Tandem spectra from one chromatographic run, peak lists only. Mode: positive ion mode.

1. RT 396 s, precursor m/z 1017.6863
[104.1077 | 8; 184.0720 | 100; 185.0754 | 7; 478.3282 | 3; 496.3392 | 62; 497.3422 | 15; 498.3449 | 4; 504.3450 | 2; 518.3207 | 3; 522.3541 | 42; 523.3581 | 15; 524.3570 | 2; 544.3312 | 3; 1017.6837 | 16]

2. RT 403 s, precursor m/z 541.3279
[104.1070 | 22; 146.9807 | 14; 184.0728 | 4; 216.9772 | 2; 339.2873 | 20; 441.2379 | 2; 475.2108 | 3; 485.2615 | 100; 486.2647 | 7; 504.3432 | 7; 541.3271 | 2]

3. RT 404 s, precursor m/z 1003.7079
[104.1066 | 23; 105.1092 | 2; 184.0727 | 22; 185.0747 | 4; 480.3431 | 34; 481.3442 | 12; 482.3585 | 100; 483.3627 | 30; 484.3625 | 3; 496.3381 | 3; 504.3438 | 8; 505.3482 | 2; 522.3541 | 63; 523.3575 | 15; 524.3641 | 3; 544.3388 | 4; 1001.6956 | 5; 1003.7034 | 14]

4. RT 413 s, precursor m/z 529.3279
[104.1070 | 22; 146.9806 | 13; 327.2890 | 12; 427.2589 | 3; 471.2830 | 100; 472.2859 | 18; 473.2623 | 49; 474.2675 | 3]

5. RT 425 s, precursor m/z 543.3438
[86.0971 | 4; 95.0835 | 3; 104.1059 | 5; 146.9807 | 73; 164.9930 | 10; 184.0731 | 6; 216.9745 | 3; 240.0962 | 9; 267.2676 | 4; 285.2782 | 3; 341.3034 | 100; 342.3051 | 11; 363.2840 | 3; 364.0200 | 3; 487.2785 | 66; 488.2810 | 7; 506.3537 | 2; 543.3361 | 3]

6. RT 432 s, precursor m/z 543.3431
[104.1070 | 21; 146.9808 | 13; 184.0716 | 2; 341.3036 | 19; 443.2524 | 2; 487.2775 | 100; 488.2813 | 8; 506.3573 | 6; 543.3419 | 2]

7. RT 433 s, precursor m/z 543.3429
[104.1070 | 22; 146.9808 | 13; 184.0713 | 3; 216.9779 | 2; 341.3026 | 23; 342.3064 | 2; 443.2491 | 2; 487.2774 | 100; 488.2820 | 8; 506.3585 | 7; 543.3467 | 2]

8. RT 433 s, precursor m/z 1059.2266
[104.1071 | 23; 105.1123 | 3; 184.0715 | 27; 185.0768 | 4; 258.1070 | 3; 487.2762 | 26; 488.2758 | 5; 506.3630 | 6; 524.3690 | 100; 525.3719 | 29; 526.3758 | 4; 538.3832 | 4; 546.3519 | 72; 547.3547 | 19; 548.3563 | 4; 627.4670 | 3; 1047.7296 | 15; 1048.7312 | 7]

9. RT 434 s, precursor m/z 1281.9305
[104.1072 | 5; 184.0719 | 100; 185.0762 | 5; 506.3586 | 3; 524.3693 | 51; 525.3746 | 15; 546.3524 | 3; 756.5516 | 8; 757.5535 | 4; 758.5679 | 36; 759.5701 | 16; 760.5742 | 5; 1279.9158 | 3; 1281.9286 | 20]

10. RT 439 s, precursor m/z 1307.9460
[104.1067 | 6; 184.0725 | 100; 185.0768 | 5; 524.3679 | 2; 532.3721 | 3; 550.3860 | 47; 551.3872 | 13; 564.3981 | 2; 756.5560 | 3; 758.5680 | 42; 759.5701 | 19; 760.5715 | 4; 780.5424 | 4; 781.5598 | 3; 1307.9453 | 22]

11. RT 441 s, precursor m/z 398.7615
[86.0989 | 4; 124.9992 | 11; 163.0150 | 12; 180.9557 | 4; 181.0243 | 8; 184.0727 | 8; 185.0751 | 4; 188.9224 | 4; 216.9783 | 8; 296.2961 | 6; 311.1870 | 4; 311.2941 | 10; 313.2092 | 7; 319.1928 | 33; 331.2125 | 8; 337.2036 | 100; 338.2034 | 16; 355.2170 | 18]

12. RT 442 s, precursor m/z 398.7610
[124.9991 | 10; 162.9503 | 5; 163.0146 | 25; 181.0254 | 6; 184.0731 | 10; 216.9807 | 4; 283.2578 | 7; 296.2925 | 12; 311.2916 | 9; 313.2035 | 7; 319.1927 | 38; 320.1947 | 4; 331.2141 | 17; 337.2041 | 100; 338.2102 | 24; 339.2045 | 8; 355.2147 | 25; 356.2294 | 9]

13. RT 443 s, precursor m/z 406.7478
[124.9986 | 51; 163.0144 | 79; 184.0724 | 69; 185.0080 | 19; 189.0014 | 29; 199.0283 | 28; 225.0388 | 23; 255.0745 | 19; 319.1908 | 27; 331.1373 | 27; 333.1468 | 37; 334.1654 | 52; 335.1677 | 71; 337.2066 | 100; 338.2065 | 22; 351.1574 | 26; 352.1797 | 19; 353.1791 | 20]

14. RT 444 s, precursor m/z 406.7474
[86.0964 | 23; 124.9985 | 28; 137.0029 | 18; 140.9832 | 21; 163.0146 | 100; 171.0299 | 21; 174.9881 | 34; 184.0721 | 78; 185.0107 | 21; 189.0017 | 21; 319.1946 | 30; 333.1545 | 36; 334.1679 | 36; 335.1672 | 90; 337.2057 | 84; 351.1547 | 26; 353.1706 | 27; 355.2158 | 19]

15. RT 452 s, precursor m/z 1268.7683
[146.9814 | 11; 184.0716 | 6; 575.5019 | 4; 597.4857 | 18; 598.4875 | 9; 721.4769 | 30; 722.4797 | 12; 723.4801 | 3; 778.5273 | 2; 780.5503 | 100; 781.5545 | 41; 782.5563 | 12]

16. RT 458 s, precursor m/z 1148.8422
[146.9807 | 10; 184.0724 | 100; 185.0749 | 4; 575.4958 | 3; 597.4840 | 11; 598.4886 | 6; 721.4783 | 16; 722.4839 | 9; 758.5684 | 35; 759.5701 | 16; 760.5752 | 4; 780.5495 | 55; 781.5529 | 28; 782.5505 | 6]

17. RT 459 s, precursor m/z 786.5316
[146.9819 | 5; 184.0725 | 100; 185.0735 | 7; 363.9846 | 5; 419.2502 | 6; 443.2536 | 5; 478.3279 | 36; 479.3310 | 10; 496.2314 | 4; 502.3274 | 84; 503.3299 | 22; 504.3331 | 4; 575.5024 | 14; 576.5074 | 8; 600.4991 | 6; 723.4794 | 4; 783.5605 | 8; 784.5685 | 4]

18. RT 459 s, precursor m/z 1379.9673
[184.0725 | 100; 185.0762 | 4; 186.0755 | 2; 198.0903 | 3; 204.0882 | 4; 622.4055 | 34; 623.4250 | 6; 624.4211 | 3; 758.5688 | 32; 759.5749 | 11; 780.5574 | 5; 781.5586 | 3; 1379.9778 | 14]

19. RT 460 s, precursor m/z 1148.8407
[86.0952 | 3; 146.9810 | 11; 184.0720 | 100; 185.0742 | 6; 198.0911 | 2; 575.5079 | 3; 597.4832 | 9; 598.4885 | 4; 721.4774 | 17; 722.4813 | 10; 723.4753 | 2; 758.5680 | 37; 759.5709 | 16; 760.5825 | 4; 780.5500 | 54; 781.5517 | 23; 782.5533 | 7]

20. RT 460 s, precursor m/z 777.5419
[86.0972 | 3; 146.9809 | 80; 164.9907 | 8; 184.0721 | 47; 239.2360 | 6; 263.2365 | 2; 465.2352 | 6; 478.3271 | 13; 502.3286 | 16; 503.3274 | 4; 575.5021 | 48; 576.5039 | 11; 595.4659 | 3; 597.4843 | 100; 598.4870 | 20; 721.4765 | 78; 722.4797 | 17; 777.5388 | 4]

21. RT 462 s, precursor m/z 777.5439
[86.0975 | 4; 146.9808 | 78; 164.9924 | 7; 184.0722 | 43; 239.2390 | 3; 263.2338 | 3; 441.2381 | 2; 465.2408 | 5; 478.3265 | 12; 502.3279 | 14; 503.3295 | 4; 575.5018 | 46; 576.5060 | 12; 597.4846 | 100; 598.4888 | 21; 721.4767 | 75; 722.4818 | 16; 777.5375 | 3]

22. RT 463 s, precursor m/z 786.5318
[146.9795 | 10; 184.0725 | 100; 185.0775 | 6; 443.2541 | 6; 478.3284 | 32; 479.3323 | 8; 502.3296 | 52; 503.3337 | 14; 520.2325 | 4; 575.5028 | 9; 576.4970 | 6; 578.5132 | 5; 598.4835 | 4; 599.4895 | 10; 600.4948 | 7; 723.4832 | 6; 724.4868 | 10; 783.5634 | 18]

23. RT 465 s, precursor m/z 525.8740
[104.1059 | 15; 124.9996 | 7; 163.0144 | 7; 184.0723 | 100; 185.0759 | 5; 216.9766 | 4; 319.1943 | 22; 331.2150 | 5; 337.2021 | 54; 338.2071 | 8; 341.3022 | 5; 355.2147 | 14; 356.2162 | 3; 419.2536 | 5; 478.3272 | 51; 479.3314 | 10; 502.3335 | 3; 524.3668 | 11]

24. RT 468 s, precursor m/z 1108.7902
[146.9810 | 12; 575.5009 | 6; 576.5057 | 2; 597.4828 | 21; 598.4869 | 9; 721.4763 | 32; 722.4785 | 13; 723.4866 | 3; 777.5397 | 2; 778.0448 | 3; 780.5497 | 100; 781.5531 | 43; 782.5560 | 9]

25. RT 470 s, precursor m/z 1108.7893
[146.9816 | 19; 164.9925 | 4; 184.0757 | 7; 185.0714 | 2; 189.1023 | 3; 502.3336 | 3; 575.5025 | 6; 597.4814 | 18; 598.4918 | 6; 599.4940 | 3; 721.4774 | 42; 722.4825 | 14; 723.4849 | 3; 758.5705 | 6; 780.5493 | 100; 781.5552 | 42; 782.5536 | 11; 783.5665 | 2]

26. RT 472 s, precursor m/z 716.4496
[124.9981 | 3; 146.9795 | 7; 184.0723 | 100; 185.0750 | 10; 531.3635 | 23; 532.3640 | 7; 533.3735 | 3; 537.3478 | 4; 655.3542 | 13; 656.3627 | 7; 657.3615 | 4; 661.3371 | 2; 714.4335 | 7; 716.4492 | 8]

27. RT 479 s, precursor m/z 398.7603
[124.9984 | 13; 133.9761 | 6; 134.9760 | 6; 147.1160 | 4; 149.0990 | 5; 163.0159 | 9; 181.0226 | 5; 184.0712 | 11; 201.0725 | 4; 248.2574 | 5; 296.2937 | 7; 319.1913 | 24; 320.2003 | 6; 331.2155 | 12; 337.2033 | 100; 338.2066 | 33; 355.2151 | 28; 356.2234 | 7]

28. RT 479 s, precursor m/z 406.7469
[86.0967 | 33; 125.0002 | 56; 163.0139 | 100; 165.0169 | 29; 174.9902 | 25; 184.0726 | 97; 185.0071 | 36; 189.0053 | 48; 199.0201 | 31; 331.1350 | 41; 333.1502 | 36; 334.1678 | 77; 335.1653 | 75; 336.1684 | 24; 337.2013 | 26; 351.1606 | 29; 352.1785 | 51; 353.1779 | 23]

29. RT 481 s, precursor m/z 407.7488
[86.0980 | 16; 124.9984 | 48; 163.0145 | 72; 165.0200 | 16; 169.0163 | 16; 170.9929 | 23; 176.9844 | 30; 181.0296 | 29; 184.0718 | 100; 187.0061 | 18; 189.0037 | 36; 191.0009 | 18; 331.1377 | 25; 333.1485 | 30; 334.1680 | 44; 335.1652 | 75; 337.2054 | 22; 351.1617 | 16]

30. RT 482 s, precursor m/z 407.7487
[86.0986 | 26; 163.0146 | 100; 170.9893 | 32; 174.9895 | 30; 181.0265 | 33; 184.0724 | 87; 185.0078 | 33; 187.0018 | 24; 189.0044 | 47; 203.0198 | 36; 283.2600 | 24; 319.1949 | 33; 333.1492 | 49; 334.1675 | 49; 335.1637 | 92; 336.1715 | 27; 351.1592 | 26; 353.1783 | 23]

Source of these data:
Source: Mus musculus
Acquired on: impact
Extract: methanol-water (1:1)
Health: colorectal cancer
Material: caecum tissue
Method: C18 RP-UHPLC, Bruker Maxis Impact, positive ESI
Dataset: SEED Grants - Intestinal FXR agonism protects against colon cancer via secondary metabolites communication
